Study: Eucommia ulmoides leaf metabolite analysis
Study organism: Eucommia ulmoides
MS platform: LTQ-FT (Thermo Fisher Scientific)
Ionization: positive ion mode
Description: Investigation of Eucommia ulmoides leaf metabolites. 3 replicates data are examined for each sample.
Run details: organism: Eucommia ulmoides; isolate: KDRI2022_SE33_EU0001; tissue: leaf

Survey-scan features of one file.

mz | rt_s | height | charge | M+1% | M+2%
810.420 | 55 | 2.4e4 | 2 | 86 | -
810.419 | 192 | 1.2e4 | 2 | 78 | -
1124.689 | 239 | 1.3e4 | - | - | -
208.039 | 307 | 6.9e4 | - | - | -
280.988 | 307 | 4.1e4 | - | - | -
208.036 | 307 | 3.6e4 | - | - | -
208.038 | 307 | 3.5e4 | - | - | -
309.998 | 307 | 1.8e4 | - | - | -
265.011 | 311 | 4.1e4 | 1 | 27 | 33
295.969 | 311 | 3.6e4 | - | - | -
359.744 | 311 | 1.7e4 | - | - | -
265.013 | 312 | 2.5e4 | - | - | -
213.018 | 314 | 3.5e4 | - | - | -
376.038 | 316 | 3.4e4 | - | - | -
235.180 | 316 | 2.5e4 | - | - | -
378.034 | 316 | 1.5e4 | - | - | -
308.000 | 318 | 2.3e4 | - | - | -
235.176 | 318 | 1.7e4 | - | - | -
249.206 | 324 | 1.7e4 | - | - | -
376.038 | 326 | 7.1e4 | 1 | 20 | 93
235.181 | 326 | 4.9e4 | 1 | 13 | -
309.998 | 326 | 3.1e4 | - | - | -
380.033 | 326 | 2.3e4 | - | - | -
235.177 | 326 | 2.2e4 | - | - | -
376.029 | 326 | 1.7e4 | - | - | -
810.416 | 326 | 1.7e4 | 2 | 84 | -
464.725 | 329 | 2.1e4 | - | - | -
235.182 | 329 | 2.0e4 | - | - | -
1139.654 | 331 | 6.4e4 | 1 | 72 | 23
287.162 | 331 | 6.3e4 | 1 | 13 | -
296.804 | 331 | 4.5e4 | - | - | -
380.765 | 331 | 3.6e4 | - | - | -
292.844 | 331 | 2.3e4 | - | - | -
287.156 | 331 | 1.8e4 | - | - | -
632.650 | 333 | 5.0e4 | - | - | -
464.727 | 333 | 4.2e4 | - | - | -
548.688 | 333 | 4.2e4 | - | - | -
716.611 | 333 | 3.3e4 | - | - | -
718.609 | 333 | 3.0e4 | - | - | -
884.535 | 333 | 2.8e4 | - | - | -
